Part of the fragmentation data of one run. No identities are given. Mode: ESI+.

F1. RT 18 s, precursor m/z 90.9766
[
productMz 77.0129 | h 7
productMz 79.0179 | h 100
productMz 80.0346 | h 31
productMz 81.0331 | h 65
productMz 82.0137 | h 15
productMz 84.0111 | h 10
productMz 88.0233 | h 58
productMz 90.9766 | h 77
]

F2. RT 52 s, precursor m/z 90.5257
[
productMz 79.0180 | h 100
productMz 88.0231 | h 39
]

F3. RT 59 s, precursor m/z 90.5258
[
productMz 79.0180 | h 100
productMz 88.0232 | h 49
]

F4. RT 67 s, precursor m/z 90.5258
[
productMz 79.0180 | h 100
productMz 88.0231 | h 60
]

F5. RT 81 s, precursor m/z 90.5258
[
productMz 79.0180 | h 100
productMz 88.0231 | h 50
]

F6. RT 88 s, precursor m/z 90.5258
[
productMz 79.0180 | h 100
productMz 88.0231 | h 63
]

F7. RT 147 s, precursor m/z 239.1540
[
productMz 139.0865 | h 30
productMz 193.1339 | h 2
productMz 194.1367 | h 1
productMz 211.1239 | h 1
productMz 221.1294 | h 2
productMz 239.1568 | h 100
]

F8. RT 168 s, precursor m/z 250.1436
[
productMz 99.0440 | h 80
productMz 120.0802 | h 21
productMz 128.0703 | h 30
productMz 134.0957 | h 22
productMz 136.0748 | h 19
productMz 137.0710 | h 30
productMz 152.1069 | h 80
productMz 162.0905 | h 25
productMz 173.0961 | h 53
productMz 200.1068 | h 45
productMz 204.1379 | h 36
productMz 205.1091 | h 23
productMz 218.1170 | h 100
productMz 232.1326 | h 96
]

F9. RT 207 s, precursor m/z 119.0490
[
productMz 91.0542 | h 100
productMz 119.0493 | h 27
]

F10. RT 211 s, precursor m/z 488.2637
[
productMz 84.0809 | h 1
productMz 86.0965 | h 1
productMz 100.0756 | h 11
productMz 112.0756 | h 1
productMz 113.0595 | h 4
productMz 118.0862 | h 18
productMz 120.0805 | h 1
productMz 135.0805 | h 11
productMz 143.0703 | h 25
productMz 173.0961 | h 12
productMz 191.1064 | h 2
productMz 209.1175 | h 3
productMz 470.2529 | h 6
productMz 488.2688 | h 100
]

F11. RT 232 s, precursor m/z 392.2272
[
productMz 105.0334 | h 21
productMz 113.0595 | h 72
productMz 129.0908 | h 3
productMz 149.0595 | h 4
productMz 201.1118 | h 5
productMz 270.1119 | h 100
]

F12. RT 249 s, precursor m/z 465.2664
[
productMz 86.0964 | h 9
productMz 124.9998 | h 4
productMz 135.0803 | h 11
productMz 136.0838 | h 6
productMz 143.0702 | h 4
productMz 144.0735 | h 3
productMz 145.0857 | h 24
productMz 146.0890 | h 8
productMz 173.0960 | h 4
productMz 174.0995 | h 4
productMz 184.0732 | h 100
productMz 209.1171 | h 13
productMz 210.1204 | h 13
productMz 397.0183 | h 5
]

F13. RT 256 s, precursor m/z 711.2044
[
productMz 107.0490 | h 9
productMz 135.0802 | h 43
productMz 154.0775 | h 10
productMz 197.9420 | h 4
productMz 209.1170 | h 7
productMz 274.9810 | h 9
productMz 353.0281 | h 3
productMz 369.0232 | h 100
productMz 711.2059 | h 47
]

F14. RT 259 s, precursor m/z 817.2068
[
productMz 143.0336 | h 4
productMz 184.0730 | h 3
productMz 377.1361 | h 14
productMz 392.1593 | h 12
productMz 435.1763 | h 4
productMz 465.1880 | h 100
productMz 817.2040 | h 31
]

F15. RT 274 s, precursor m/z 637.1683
[
productMz 107.0490 | h 13
productMz 135.0802 | h 42
productMz 154.0775 | h 10
productMz 197.9420 | h 4
productMz 214.9448 | h 4
productMz 274.9808 | h 10
productMz 369.0230 | h 100
productMz 637.1688 | h 45
]

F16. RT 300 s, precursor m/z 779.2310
[
productMz 135.0802 | h 4
productMz 143.0701 | h 25
productMz 154.0775 | h 11
productMz 191.1063 | h 4
productMz 197.9419 | h 4
productMz 214.9448 | h 4
productMz 274.9808 | h 11
productMz 353.0280 | h 3
productMz 369.0229 | h 100
productMz 779.2316 | h 35
]

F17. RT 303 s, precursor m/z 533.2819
[
productMz 135.0802 | h 18
productMz 136.0836 | h 14
productMz 143.0701 | h 100
productMz 144.0734 | h 64
productMz 145.0748 | h 39
productMz 146.0777 | h 10
productMz 173.0958 | h 23
productMz 174.0992 | h 24
productMz 175.1020 | h 10
productMz 209.1169 | h 11
productMz 210.1202 | h 13
productMz 211.1227 | h 8
productMz 278.1461 | h 9
productMz 279.1485 | h 9
]

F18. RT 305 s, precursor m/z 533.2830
[
productMz 135.0802 | h 36
productMz 136.0836 | h 18
productMz 143.0701 | h 100
productMz 144.0734 | h 51
productMz 145.0748 | h 21
productMz 145.0856 | h 41
productMz 146.0890 | h 14
productMz 173.0958 | h 43
productMz 174.0992 | h 34
productMz 209.1169 | h 29
productMz 210.1203 | h 23
productMz 277.1426 | h 7
productMz 278.1461 | h 10
productMz 279.1495 | h 6
]

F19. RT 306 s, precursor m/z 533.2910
[
productMz 135.0803 | h 47
productMz 136.0837 | h 24
productMz 143.0701 | h 100
productMz 144.0735 | h 41
productMz 145.0750 | h 11
productMz 145.0857 | h 71
productMz 146.0889 | h 22
productMz 173.0959 | h 64
productMz 174.0993 | h 47
productMz 191.1064 | h 9
productMz 209.1170 | h 49
productMz 210.1204 | h 35
productMz 277.1430 | h 10
productMz 278.1462 | h 12
]

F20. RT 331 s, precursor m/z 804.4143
[
productMz 113.0595 | h 100
productMz 115.0752 | h 7
productMz 135.0802 | h 8
productMz 143.0701 | h 33
productMz 173.0959 | h 39
productMz 191.1063 | h 7
productMz 209.1169 | h 9
productMz 217.1068 | h 3
productMz 259.1323 | h 5
productMz 277.1428 | h 4
productMz 305.1528 | h 4
]

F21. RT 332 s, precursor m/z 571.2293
[
productMz 81.0699 | h 6
productMz 109.0646 | h 9
productMz 143.0701 | h 43
productMz 144.0734 | h 11
productMz 173.0958 | h 8
productMz 174.0992 | h 5
productMz 191.1063 | h 6
productMz 213.1270 | h 9
productMz 214.1304 | h 7
productMz 259.1321 | h 7
productMz 260.1355 | h 7
productMz 317.1740 | h 7
productMz 318.1774 | h 11
productMz 571.2293 | h 100
]

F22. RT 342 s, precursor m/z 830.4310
[
productMz 95.0854 | h 22
productMz 113.0596 | h 100
productMz 123.0803 | h 41
productMz 133.0645 | h 7
productMz 135.0802 | h 11
productMz 141.0908 | h 26
productMz 143.0701 | h 32
productMz 151.0752 | h 8
productMz 173.0959 | h 47
productMz 191.1064 | h 13
productMz 209.1170 | h 9
productMz 225.1121 | h 8
productMz 259.1324 | h 10
productMz 305.1527 | h 7
]

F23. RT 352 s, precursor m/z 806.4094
[
productMz 135.0440 | h 4
productMz 135.0802 | h 4
productMz 143.0702 | h 100
productMz 173.0959 | h 19
productMz 191.1064 | h 5
productMz 211.0957 | h 4
productMz 231.1380 | h 16
productMz 277.1430 | h 17
productMz 299.1638 | h 9
productMz 315.1593 | h 3
productMz 553.2791 | h 6
]

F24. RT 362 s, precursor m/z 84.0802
[
productMz 83.5901 | h 3
productMz 84.0444 | h 100
productMz 84.0556 | h 20
productMz 84.0808 | h 85
]

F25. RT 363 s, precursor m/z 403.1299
[
productMz 81.0702 | h 2
productMz 129.0182 | h 3
productMz 157.0128 | h 3
productMz 185.0815 | h 2
productMz 234.0921 | h 2
productMz 271.1301 | h 2
productMz 359.7098 | h 2
productMz 385.2372 | h 3
productMz 403.1302 | h 100
]

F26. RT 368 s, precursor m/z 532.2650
[
productMz 263.0461 | h 17
productMz 319.1087 | h 40
productMz 375.1716 | h 100
productMz 431.2339 | h 46
productMz 487.2964 | h 30
productMz 532.2643 | h 18
]

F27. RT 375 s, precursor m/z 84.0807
[
productMz 78.2727 | h 4
productMz 84.0808 | h 100
]

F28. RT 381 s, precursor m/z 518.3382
[
productMz 263.0461 | h 16
productMz 307.2614 | h 9
productMz 319.1089 | h 39
productMz 375.1718 | h 100
productMz 431.2343 | h 48
productMz 487.2967 | h 37
productMz 518.3382 | h 13
]

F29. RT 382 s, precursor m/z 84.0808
[
productMz 80.8789 | h 4
productMz 84.0808 | h 100
]

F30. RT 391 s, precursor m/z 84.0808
[
productMz 84.0445 | h 100
productMz 84.0556 | h 24
productMz 84.0809 | h 57
]

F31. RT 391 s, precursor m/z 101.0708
[
productMz 101.0344 | h 18
productMz 101.0709 | h 100
productMz 101.0788 | h 21
productMz 101.1071 | h 6
]

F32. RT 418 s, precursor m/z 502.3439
[
productMz 289.0981 | h 7
productMz 345.1613 | h 29
productMz 401.2238 | h 100
productMz 457.2863 | h 45
]

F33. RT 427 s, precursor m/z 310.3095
[
productMz 81.9327 | h 1
productMz 137.1154 | h 1
productMz 180.9329 | h 1
productMz 184.8890 | h 12
productMz 242.8468 | h 1
productMz 269.8659 | h 1
productMz 310.3097 | h 100
]

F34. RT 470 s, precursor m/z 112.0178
[
productMz 88.0042 | h 6
productMz 89.0021 | h 100
productMz 95.0608 | h 6
productMz 98.0073 | h 75
]

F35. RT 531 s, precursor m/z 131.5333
[
productMz 86.0964 | h 4
productMz 88.0043 | h 100
productMz 90.9767 | h 25
productMz 97.0095 | h 48
productMz 115.9639 | h 30
productMz 121.9661 | h 13
]

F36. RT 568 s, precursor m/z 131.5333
[
productMz 86.0965 | h 3
productMz 88.0042 | h 100
productMz 90.9766 | h 30
productMz 97.0095 | h 48
productMz 115.9640 | h 26
productMz 116.9715 | h 3
productMz 121.9660 | h 20
]

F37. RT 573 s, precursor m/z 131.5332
[
productMz 86.0964 | h 5
productMz 88.0042 | h 100
productMz 90.9768 | h 28
productMz 97.0095 | h 64
productMz 103.9556 | h 4
productMz 111.0201 | h 5
productMz 115.9639 | h 39
productMz 116.9717 | h 5
productMz 121.9661 | h 37
]

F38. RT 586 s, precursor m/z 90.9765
[
productMz 79.0181 | h 19
productMz 84.9455 | h 6
productMz 86.9411 | h 5
productMz 88.0043 | h 100
productMz 89.0018 | h 39
productMz 90.9767 | h 36
]

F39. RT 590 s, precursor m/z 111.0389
[
productMz 77.9988 | h 4
productMz 79.0180 | h 7
productMz 87.0041 | h 46
productMz 88.0042 | h 100
productMz 90.9476 | h 5
productMz 96.0094 | h 4
productMz 97.0095 | h 46
productMz 99.0134 | h 5
]

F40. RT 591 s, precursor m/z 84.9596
[
productMz 84.9113 | h 2
productMz 84.9597 | h 100
productMz 85.0398 | h 10
productMz 85.0760 | h 8
productMz 85.0841 | h 1
]

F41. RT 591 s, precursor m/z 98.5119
[
productMz 77.9988 | h 10
productMz 87.0040 | h 100
productMz 90.9476 | h 17
productMz 96.0092 | h 9
]

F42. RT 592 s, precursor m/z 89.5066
[
productMz 77.9988 | h 10
productMz 87.0040 | h 100
]

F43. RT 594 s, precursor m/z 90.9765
[
productMz 79.0179 | h 100
productMz 88.0042 | h 18
productMz 88.0231 | h 59
]

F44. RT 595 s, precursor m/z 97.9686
[
productMz 77.9988 | h 8
productMz 86.0064 | h 9
productMz 87.0040 | h 100
productMz 90.9476 | h 28
productMz 96.0092 | h 8
]

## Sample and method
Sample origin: Homo sapiens
Instrument: Q Exactive
Run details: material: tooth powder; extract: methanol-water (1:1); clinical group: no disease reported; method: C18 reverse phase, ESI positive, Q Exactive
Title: phase2 1000 teeth
